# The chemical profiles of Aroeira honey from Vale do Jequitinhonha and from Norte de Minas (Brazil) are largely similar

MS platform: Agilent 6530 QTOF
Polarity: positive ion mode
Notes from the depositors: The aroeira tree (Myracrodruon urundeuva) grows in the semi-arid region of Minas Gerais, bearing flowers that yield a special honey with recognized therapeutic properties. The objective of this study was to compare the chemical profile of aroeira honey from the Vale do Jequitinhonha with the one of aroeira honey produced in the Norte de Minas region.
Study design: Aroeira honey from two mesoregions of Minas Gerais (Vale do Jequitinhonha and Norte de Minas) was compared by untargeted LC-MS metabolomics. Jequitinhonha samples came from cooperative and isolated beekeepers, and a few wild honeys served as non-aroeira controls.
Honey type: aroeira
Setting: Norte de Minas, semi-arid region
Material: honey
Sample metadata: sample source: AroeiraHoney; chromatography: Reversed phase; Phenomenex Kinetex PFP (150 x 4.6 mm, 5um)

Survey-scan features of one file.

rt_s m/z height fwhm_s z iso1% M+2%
701 532.297 1.4e3 3 - - -
701 477.821 1.2e3 59 - - -
701 352.100 1.2e3 4 - - -
702 243.118 2.0e3 7 - - -
702 393.204 1.1e3 12 - - -
702 167.031 1.1e3 18 - - -
702 286.140 1.4e3 5 - - -
702 133.048 1.4e3 9 - - -
703 137.056 2.0e3 11 - - -
703 318.121 2.0e3 5 - - -
703 105.030 1.3e3 15 - - -
703 477.160 1.0e3 4 - - -
703 373.180 4.1e3 5 1 35 -
703 353.098 3.3e3 4 - - -
703 410.148 2.6e3 5 1 40 -
703 109.070 1.9e3 16 - - -
703 121.095 1.7e3 7 - - -
703 446.171 1.6e3 8 - - -
703 281.095 1.2e3 11 - - -
704 406.214 3.4e3 4 2 39 -
704 348.121 1.9e3 28 - - -
704 336.102 1.3e3 4 - - -
704 323.086 1.3e3 5 - - -
704 273.166 1.2e3 5 - - -
704 369.057 1.6e3 4 - - -
704 395.202 1.4e3 5 - - -
704 126.964 1.0e3 7 - - -
705 239.089 1.6e3 5 - - -
705 331.169 1.5e3 11 - - -
705 367.135 1.1e3 11 - - -
705 450.207 1.0e3 9 - - -
705 381.142 2.9e3 41 - - -
705 118.916 2.6e3 21 - - -
705 144.079 1.4e3 5 - - -
706 342.125 1.2e3 4 - - -
706 455.180 2.2e3 11 - - -
706 295.105 1.2e3 4 - - -
706 127.070 1.2e3 24 - - -
707 393.114 4.8e3 4 - - -
707 289.150 1.6e3 4 - - -
707 142.120 1.6e3 10 - - -
707 311.108 1.6e3 6 - - -
707 121.099 1.4e3 8 - - -
707 396.129 1.2e3 2 - - -
707 142.063 1.1e3 3 - - -
707 144.099 1.1e3 15 - - -
707 313.169 1.1e3 4 - - -
707 211.084 3.2e3 10 - - -
707 344.145 2.6e3 6 - - -
707 402.082 1.8e3 5 - - -
707 307.107 1.5e3 7 - - -
707 323.137 1.4e3 4 - - -
707 211.128 1.1e3 3 - - -
707 161.093 1.0e3 15 - - -
708 232.025 4.3e3 4 - - -
708 379.104 3.9e3 4 1 36 -
708 359.019 2.8e3 3 - - -
708 194.988 2.6e3 4 - - -
708 365.104 2.4e3 18 - - -
708 235.055 2.1e3 2 - - -
708 325.118 1.4e3 5 - - -
708 685.358 1.3e3 4 - - -
708 175.021 4.6e3 5 - - -
708 107.046 4.0e3 5 - - -
708 291.192 4.0e3 8 1 22 -
708 469.151 3.6e3 4 1 25 -
708 363.119 3.5e3 5 - - -
708 221.027 2.5e3 5 - - -
708 102.125 2.5e3 15 - - -
708 479.119 2.4e3 3 - - -
708 248.957 2.3e3 3 - - -
708 365.030 2.3e3 4 - - -
708 371.063 2.1e3 5 - - -
708 331.105 1.8e3 18 - - -
708 384.073 1.7e3 4 - - -
708 310.127 1.6e3 4 - - -
708 453.173 1.6e3 6 - - -
708 133.098 1.5e3 15 - - -
708 386.108 1.5e3 4 - - -
708 251.025 1.3e3 4 - - -
708 480.116 1.3e3 2 - - -
708 236.053 1.3e3 3 - - -
708 239.123 1.1e3 10 - - -
708 193.119 1.1e3 9 - - -
708 421.211 1.1e3 4 - - -
709 237.106 3.4e3 4 - - -
709 288.976 3.2e3 4 - - -
709 233.070 2.5e3 6 - - -
709 194.971 2.4e3 5 - - -
709 368.091 2.3e3 4 - - -
709 315.153 2.1e3 16 - - -
709 349.104 1.6e3 5 - - -
709 147.981 1.6e3 4 - - -
709 364.125 1.5e3 5 - - -
709 105.041 1.5e3 5 - - -
709 179.103 1.2e3 10 - - -
709 262.235 3.1e3 4 - - -
709 308.085 2.2e3 9 - - -
709 253.101 2.1e3 7 - - -
709 305.066 1.7e3 5 - - -
